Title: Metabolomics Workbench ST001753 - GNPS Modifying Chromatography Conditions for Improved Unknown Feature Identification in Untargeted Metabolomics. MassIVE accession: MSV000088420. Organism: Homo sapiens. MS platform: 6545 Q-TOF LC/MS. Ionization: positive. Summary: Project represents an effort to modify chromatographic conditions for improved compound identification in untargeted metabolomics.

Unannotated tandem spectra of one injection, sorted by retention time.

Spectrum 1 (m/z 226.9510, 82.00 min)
90.9769   100
167.0184   31
95.0854   24
171.8518   16
168.9326   15
170.8655   12
106.9967   11
69.0680   8
137.0072   7
155.8682   4

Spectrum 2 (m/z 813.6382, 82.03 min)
813.6366   100
184.0709   8
629.6232   3
90.9755   3
185.0728   3
239.1418   2
796.6632   2
795.6528   2
120.9689   2
156.9841   2

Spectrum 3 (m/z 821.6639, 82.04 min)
821.6611   100
46.0654   40
517.4255   1
47.0681   1

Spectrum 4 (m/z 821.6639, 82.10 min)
821.6613   100
46.0654   44
47.0686   3
565.4176   1

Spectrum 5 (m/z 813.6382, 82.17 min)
813.6356   100
184.0712   4
124.1185   4
657.5764   3
60.0550   2
552.8502   2
226.9489   2
197.0799   2
714.9521   1
198.0851   1

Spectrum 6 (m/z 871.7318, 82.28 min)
46.0655   100
47.0704   3
81.0704   2

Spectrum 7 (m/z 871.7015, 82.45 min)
46.0654   100
47.0686   3
110.8457   3
97.1007   2

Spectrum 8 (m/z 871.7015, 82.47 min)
46.0655   100
47.0679   4

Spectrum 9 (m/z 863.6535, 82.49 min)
863.6525   100
121.0500   4
90.0901   4
281.0494   2
562.5596   2
592.8306   2
193.1171   1
88.1109   1
604.5373   1
795.6371   1

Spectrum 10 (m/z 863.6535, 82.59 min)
863.6492   100
551.4947   4
378.3224   4
846.7000   4
86.0973   3
591.4911   3
127.0713   3
830.0444   2
829.5218   2
639.5617   2

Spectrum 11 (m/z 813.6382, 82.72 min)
813.6345   100
184.0726   6
531.3699   1
795.8224   1
455.3029   1
628.5312   1
541.7764   1
766.5527   1
746.9567   1

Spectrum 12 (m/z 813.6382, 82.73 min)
813.6337   100
184.0710   8
610.7549   1
796.6704   1
129.0705   1
710.5844   1
578.5283   1
543.2637   1
540.8853   1
669.5818   1

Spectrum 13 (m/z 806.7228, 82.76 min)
806.7254   100
184.0734   46
540.5346   17
226.9467   14
670.9305   13
547.4773   13
185.0724   13
86.0954   11
522.5151   11
519.4469   10

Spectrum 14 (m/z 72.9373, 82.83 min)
72.9381   100
44.9976   36
55.9343   28
41.0402   19
44.0491   16
43.0193   10
44.0128   6
44.0796   6
45.0331   4

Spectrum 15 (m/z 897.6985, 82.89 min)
897.6943   100
593.4223   1
72.0810   1
579.5197   1
325.2181   1
593.4553   1
321.2257   1
621.4748   1
67.0527   1
61.0285   1

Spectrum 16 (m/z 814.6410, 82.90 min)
814.6375   100
184.0718   10
226.9497   2
577.8715   1
40.9619   1
796.6559   1
797.6478   1
594.3097   1
206.0529   1
766.9868   1

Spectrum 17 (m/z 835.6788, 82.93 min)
835.6772   100
60.0815   19
60.0561   11
184.0720   4
109.0987   4
577.5214   4
158.9619   3
86.0961   3
777.5823   2
569.4500   2

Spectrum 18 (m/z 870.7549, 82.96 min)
46.0655   100
85.1005   4
123.1156   3
690.5709   2
535.2955   2
261.2194   2

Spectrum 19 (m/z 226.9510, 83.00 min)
90.9771   100
43.0539   13
167.0170   12
55.0557   11
137.0061   9
91.9808   8
125.0060   6
69.0686   6
197.0258   6
129.0734   5

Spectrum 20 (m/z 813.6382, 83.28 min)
813.6340   100
184.0719   12
46.0650   2
616.5911   1
542.3276   1
633.5972   1
317.2091   1
185.0660   1
728.4660   1
679.0338   1

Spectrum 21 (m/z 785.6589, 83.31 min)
785.6609   100
184.0716   21
147.1153   3
74.0966   3
97.1025   2
671.7488   1
104.1059   1
124.0833   1
336.9286   1
46.0638   1

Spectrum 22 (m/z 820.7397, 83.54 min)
46.0652   100
820.7425   13
181.1550   3

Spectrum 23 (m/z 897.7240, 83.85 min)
46.0653   100
47.0680   5
631.1481   2

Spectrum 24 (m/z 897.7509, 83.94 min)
46.0654   100
897.7442   91
74.0958   4

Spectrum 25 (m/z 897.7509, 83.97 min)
46.0655   100
897.7457   78
74.0950   2
321.2393   2

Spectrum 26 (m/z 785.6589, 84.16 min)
785.6613   100
184.0737   13
124.0857   2
586.1649   2
184.0439   1
362.9297   1
543.4341   1
86.0954   1
783.1710   1
649.9482   1

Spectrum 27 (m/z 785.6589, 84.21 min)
785.6621   100
184.0715   11
185.0740   2
585.2490   2
100.1134   1
557.4548   1
543.4302   1
529.4021   1
599.4944   1
731.0804   1

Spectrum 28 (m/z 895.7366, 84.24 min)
895.7335   100
46.0655   54
624.4995   3
879.7209   3
594.5148   2
593.5068   2
577.5203   2
579.5369   2
549.4781   2
595.5235   1

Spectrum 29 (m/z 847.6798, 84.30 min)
847.6764   100
46.0652   78
47.0687   4
186.2206   2
780.5504   2

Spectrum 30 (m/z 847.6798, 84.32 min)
847.6762   100
46.0653   92
47.0687   4
780.5508   2

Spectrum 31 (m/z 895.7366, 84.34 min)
895.7334   100
46.0656   72
500.8932   3
828.5506   3
565.4733   3
786.8456   2
748.8348   2
270.2191   2
275.1930   2
121.0521   2

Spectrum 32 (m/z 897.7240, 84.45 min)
46.0653   100
47.0684   6
201.1621   3
830.1483   2
114.1374   2

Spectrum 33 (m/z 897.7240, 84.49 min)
46.0655   100
47.0685   3
641.4572   3
47.0606   2
615.5034   2

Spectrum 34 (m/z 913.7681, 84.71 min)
602.5206   100
601.5177   42
896.7330   11
913.7616   7
603.5248   7
67.0545   6
614.4772   5
600.5051   4
277.2158   3
616.5056   3

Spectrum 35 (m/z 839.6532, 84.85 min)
839.6501   100
160.5614   1
794.5314   1

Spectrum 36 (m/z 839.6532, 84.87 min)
839.6507   100
504.0332   1
775.0268   1
185.0777   1

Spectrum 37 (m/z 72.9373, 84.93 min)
55.9343   100
72.9380   74
45.0334   49
44.0500   42
45.0535   14
57.0567   12
55.0551   8
56.0495   5
42.0302   5
44.1929   2

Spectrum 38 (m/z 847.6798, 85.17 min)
847.6774   100
46.0652   76
47.0682   2

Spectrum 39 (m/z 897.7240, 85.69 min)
46.0652   100
47.0682   13
264.2677   6
708.6141   5
123.1182   4
99.1156   4
830.5515   4
547.4695   4
226.9509   4
579.5151   3

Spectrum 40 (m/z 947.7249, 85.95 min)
947.7120   100
46.0652   37
47.0678   3
887.6848   2
645.4885   1
781.2685   1
837.6661   1
634.5110   1
801.4200   1
879.8137   1

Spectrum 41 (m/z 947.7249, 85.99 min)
46.0653   100
645.4764   5
47.0682   3
575.5016   3
643.4689   3
192.1378   3
164.1180   2
744.8132   2

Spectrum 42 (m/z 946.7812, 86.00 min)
46.0653   100
47.0677   2

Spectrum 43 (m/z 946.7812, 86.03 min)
46.0656   100
946.7755   14

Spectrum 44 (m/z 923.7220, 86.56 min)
923.7119   100
46.0654   70
47.0686   4

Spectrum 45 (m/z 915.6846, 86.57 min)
915.6822   100
69.0709   3
703.6114   2
603.5327   2
89.1120   1
119.9752   1
469.3221   1
90.0897   1
617.5131   1
616.4874   1

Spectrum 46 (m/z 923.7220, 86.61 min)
46.0656   100
923.7109   93
47.0686   3

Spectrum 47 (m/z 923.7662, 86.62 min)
46.0656   100
47.0684   4

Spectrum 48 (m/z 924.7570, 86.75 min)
46.0653   100
47.0687   10
74.0950   5
121.0511   2
86.0956   2

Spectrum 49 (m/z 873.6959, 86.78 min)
873.6926   100
46.0654   49
47.0685   2

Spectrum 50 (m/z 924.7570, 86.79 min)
46.0652   100
47.0690   6
74.0958   5
645.4780   2

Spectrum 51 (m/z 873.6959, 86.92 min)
873.6931   100
46.0653   86
47.0683   2

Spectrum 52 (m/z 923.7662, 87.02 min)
46.0653   100
47.0622   2

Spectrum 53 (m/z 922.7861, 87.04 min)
46.0653   100
922.7784   9

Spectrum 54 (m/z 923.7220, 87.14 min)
923.7108   100
46.0654   61
97.1013   2
619.4706   1

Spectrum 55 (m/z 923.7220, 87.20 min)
923.7090   100
46.0654   54
47.0683   1

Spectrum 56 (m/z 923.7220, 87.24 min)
923.7098   100
46.0654   59
47.0689   4

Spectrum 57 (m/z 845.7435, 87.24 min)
548.4738   100
845.7411   68
600.5052   57
547.4700   54
828.7130   33
599.5012   21
574.4901   17
549.4799   8
546.4571   7
263.2365   7

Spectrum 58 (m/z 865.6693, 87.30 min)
865.6668   100
201.1095   1
273.1662   1
71.0481   1
742.5313   1
551.5099   1
331.1945   1
845.1238   1
721.5652   1
202.2140   1

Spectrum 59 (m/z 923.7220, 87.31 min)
923.7092   100
46.0654   52
47.0694   4
69.0700   1
566.9574   1

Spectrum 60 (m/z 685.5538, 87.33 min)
685.5509   100
317.2072   12
318.2108   1
200.9510   1
430.0799   1
549.8068   1
396.9960   1
561.3101   1
436.2740   1
366.3097   1

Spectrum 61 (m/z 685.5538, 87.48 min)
685.5518   100
317.2106   11
208.0322   1
475.9975   1
162.1371   1
459.0498   1
430.0801   1
130.0559   1
453.1922   1
681.9028   1

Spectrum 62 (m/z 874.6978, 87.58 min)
874.6951   100
46.0655   97
47.0671   2

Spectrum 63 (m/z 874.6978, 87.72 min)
874.6960   100
46.0654   74
47.0693   9
806.5690   4
74.0961   2

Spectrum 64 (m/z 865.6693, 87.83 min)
865.6661   100
831.0882   1
90.9768   1
483.8596   1
833.9480   1
860.1982   1
305.2516   1
576.7672   1

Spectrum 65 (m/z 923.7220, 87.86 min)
923.7098   100
46.0652   22
47.0688   1
643.4716   1
119.0825   1
595.4748   1
892.9045   1
319.2205   1
892.5697   1
158.9596   1

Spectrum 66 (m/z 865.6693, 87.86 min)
865.6669   100
459.3338   1
313.2651   1
804.5706   1
592.4891   1
836.9606   1
237.0737   1

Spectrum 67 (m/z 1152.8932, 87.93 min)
724.5280   100
1152.8853   79
361.2697   26
364.2569   22
725.5212   17
583.5051   14
570.3888   8
142.0273   6
259.2415   6
484.2708   5

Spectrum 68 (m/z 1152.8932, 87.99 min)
724.5259   100
1152.8843   63
361.2724   19
364.2593   16
583.5063   11
725.5305   9
570.3906   8
484.2799   6
135.0777   5
441.2360   5

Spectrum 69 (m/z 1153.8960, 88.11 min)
1153.8925   100
725.5337   75
724.5250   35
364.2583   22
361.2703   14
365.2610   12
583.5029   11
584.5113   10
165.0873   7
484.2787   6

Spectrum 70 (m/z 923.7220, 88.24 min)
923.7108   100
46.0652   33
619.4778   2
595.4695   2
226.9453   2
668.4693   1
74.0972   1
229.1830   1
93.0680   1
516.8644   1

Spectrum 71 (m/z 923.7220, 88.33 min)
923.7093   100
46.0650   43
47.0689   2
790.9746   2
595.4661   2
621.4930   1
275.0710   1
691.2791   1
514.7717   1
645.4783   1

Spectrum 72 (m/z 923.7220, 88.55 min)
923.7103   100
46.0654   38
361.2693   1
47.0682   1
595.3353   1
117.0684   1
145.1000   1

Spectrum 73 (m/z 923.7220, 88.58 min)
923.7092   100
46.0658   38
573.4742   2
765.1425   1
667.4764   1

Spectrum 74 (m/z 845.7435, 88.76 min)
845.7388   100
550.4895   88
549.4865   57
572.4750   35
600.5057   32
574.4894   32
828.7102   30
261.2207   25
548.4753   24
571.4688   21

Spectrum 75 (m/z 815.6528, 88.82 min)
815.6518   100
184.0730   4
618.7390   2
226.9509   2
428.3587   2
219.1376   2
185.0743   2
521.4460   2
59.0591   1
543.8903   1

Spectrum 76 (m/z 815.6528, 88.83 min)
815.6504   100
184.0703   5
417.7372   2
774.0046   1
387.2870   1
543.8920   1
704.8622   1
752.0664   1
161.8065   1
392.9798   1

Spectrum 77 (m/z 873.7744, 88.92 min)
46.0657   100
873.7686   11
47.0683   8

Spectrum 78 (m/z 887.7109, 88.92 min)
887.7067   100
577.5168   64
871.7376   9
95.0876   5
313.2687   5
59.0613   4
259.2020   4
615.4960   3
235.2023   3
577.4595   3

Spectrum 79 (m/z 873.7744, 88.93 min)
46.0655   100
873.7706   10
74.0959   2

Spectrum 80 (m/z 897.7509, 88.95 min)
897.7495   100
121.0501   28
599.4953   6
46.0650   6
880.7447   5
601.6136   3
574.4905   3
598.4856   3
519.4554   3
625.5002   3

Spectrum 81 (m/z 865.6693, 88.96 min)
865.6683   100
90.0919   10
58.0663   7
88.1099   5
568.8134   4
87.0568   4
226.9456   3
603.5278   3
719.9695   3
801.6694   3

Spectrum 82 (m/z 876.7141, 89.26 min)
876.7111   100
100.1118   73
83.0850   2

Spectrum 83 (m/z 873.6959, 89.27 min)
873.6921   100
46.0652   22
545.4540   2
47.0681   2
856.7257   1
602.5004   1
575.4969   1
523.4600   1
264.2326   1
351.2331   1

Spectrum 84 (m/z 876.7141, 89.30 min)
876.7120   100
100.1119   46
101.1176   2
809.5864   1
55.0543   1

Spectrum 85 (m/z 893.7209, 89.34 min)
893.7182   100
573.4881   11
317.2056   9
597.4858   3
575.4999   3
877.7178   2
285.2179   2
623.5068   2
599.5043   2
287.2345   2

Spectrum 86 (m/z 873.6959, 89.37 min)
873.6934   100
46.0651   21
575.4924   2
645.4826   2
47.0681   1
545.4547   1
600.5090   1
601.5038   1
355.8814   1
574.5007   1

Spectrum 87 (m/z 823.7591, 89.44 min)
46.0654   100
47.0691   11
823.7547   7

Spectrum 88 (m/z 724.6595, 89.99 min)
46.0657   100
369.3497   61
357.2435   5
692.6407   4
367.3356   4
279.2285   4
220.9446   3
647.5797   3
247.2449   2
389.1708   2

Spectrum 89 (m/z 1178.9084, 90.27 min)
750.5416   100
1178.9044   79
361.2715   27
390.2750   24
570.3916   11
751.5461   10
609.5251   6
484.2723   5
226.9458   4
610.5269   4

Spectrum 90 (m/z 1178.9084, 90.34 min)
750.5379   100
1178.9062   89
361.2714   31
751.5471   18
390.2739   18
609.5143   16
570.3913   10
165.0913   9
142.0224   5
43.0175   5

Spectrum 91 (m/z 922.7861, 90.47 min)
46.0654   100
922.7770   13

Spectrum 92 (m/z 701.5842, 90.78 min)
701.5830   100
369.3497   12
333.2349   10
685.5446   3
655.2109   2
343.1836   2
671.5780   2
161.1257   2
407.2128   2
137.1252   2

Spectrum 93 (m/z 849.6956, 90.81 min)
849.6932   100
46.0655   14
47.0653   1
186.2226   1
593.4496   1
782.5477   1
844.1694   1
91.0540   1
313.2770   1

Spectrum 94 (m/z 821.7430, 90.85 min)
522.4577   100
550.4892   75
576.5046   60
521.4552   56
821.7396   50
549.4867   28
575.4981   25
604.5364   22
548.4771   20
551.4933   13

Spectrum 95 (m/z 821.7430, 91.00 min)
522.4586   100
550.4886   66
521.4554   51
576.5040   47
821.7399   46
549.4865   35
604.5366   25
575.5026   17
548.4738   17
547.4711   12

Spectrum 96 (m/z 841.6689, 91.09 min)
841.6690   100
830.9996   2
809.5889   2
569.8367   1
577.5242   1
429.3664   1
656.5576   1
792.6524   1
501.8615   1
184.0697   1

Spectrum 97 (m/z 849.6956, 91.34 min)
46.0654   100
849.6932   93
47.0690   4

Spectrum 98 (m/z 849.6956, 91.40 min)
46.0653   100
849.6938   70
47.0686   3

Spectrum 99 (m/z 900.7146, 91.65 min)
900.7128   100
46.0657   67
47.0668   2
74.0968   2

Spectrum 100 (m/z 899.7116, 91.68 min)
46.0653   100
899.7079   88
47.0684   7

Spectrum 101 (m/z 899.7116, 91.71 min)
46.0656   100
899.7084   96
47.0688   4

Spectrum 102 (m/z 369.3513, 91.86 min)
369.3483   100
161.1318   80
95.0856   71
135.1161   56
147.1169   46
149.1313   42
121.1011   33
109.1003   32
83.0855   31
175.1485   29

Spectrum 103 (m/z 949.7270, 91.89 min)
949.7217   100
46.0654   39
645.4741   1
621.4893   1
576.5040   1
201.1652   1
305.1315   1

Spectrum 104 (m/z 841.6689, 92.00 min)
841.6670   100
292.1438   2
582.3669   2
184.0748   2
699.0071   1
509.8114   1
610.4591   1
808.5814   1
839.1571   1
576.4969   1

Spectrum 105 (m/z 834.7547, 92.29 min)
834.7552   100
184.0719   25
547.4702   9
85.1019   8
484.2732   7
817.6955   6
574.4850   5
757.6437   4
776.5157   4
344.0079   3

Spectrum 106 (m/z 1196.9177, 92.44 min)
768.5515   100
1196.9180   99
627.5348   71
570.3928   13
769.5492   11
142.0252   5
341.3036   4
768.3469   4
768.4812   4
628.5337   4

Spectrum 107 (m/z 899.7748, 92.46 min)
46.0653   100
47.0683   7
601.5071   2
43.0544   2

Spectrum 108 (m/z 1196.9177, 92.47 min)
768.5526   100
1196.9175   78
627.5347   51
628.5360   11
769.5544   9
341.3067   8
356.9068   5
241.1972   5
570.3855   4
1191.2083   4

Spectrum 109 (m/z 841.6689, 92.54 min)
841.6660   100
151.1466   3
525.4566   2
262.9634   2
109.1000   1
290.9581   1
226.9441   1
823.7040   1
839.0298   1
505.3790   1

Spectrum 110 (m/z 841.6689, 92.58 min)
841.6671   100
226.9573   2
559.4665   1
434.8340   1
569.1857   1
369.1581   1
814.3624   1
245.9213   1
243.2023   1
713.6666   1

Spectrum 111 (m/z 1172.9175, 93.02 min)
744.5507   100
603.5314   80
1172.9154   73
570.3892   11
745.5616   10
604.5307   7
165.0896   4
1150.7405   4
294.9323   4
265.2445   4

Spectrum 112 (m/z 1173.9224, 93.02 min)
1173.9205   100
745.5538   76
604.5411   35
744.5519   34
603.5383   26
901.7141   11
226.9506   10
571.3958   9
142.0247   8
71.0845   6

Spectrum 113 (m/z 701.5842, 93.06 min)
701.5820   100
369.3521   11
333.2360   6
184.0726   4
301.2210   3
283.2246   3
71.0851   3
83.0842   2
226.9516   2
412.8644   2

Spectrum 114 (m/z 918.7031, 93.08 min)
918.7009   100
603.5175   2
753.3529   1
668.6633   1
261.2131   1
115.0494   1
296.2964   1
783.5927   1
375.3258   1
619.5217   1

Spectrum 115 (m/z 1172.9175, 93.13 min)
1172.9158   100
744.5508   64
603.5304   57
745.5572   13
604.5280   13
570.3918   9
429.3654   5
226.9517   4
109.1006   4
930.7556   3

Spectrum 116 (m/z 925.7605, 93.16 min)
46.0653   100
47.0684   5

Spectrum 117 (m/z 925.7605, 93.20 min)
46.0654   100
47.0690   5

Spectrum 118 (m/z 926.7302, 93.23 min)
926.7281   100
46.0653   46
74.0958   4
47.0685   3
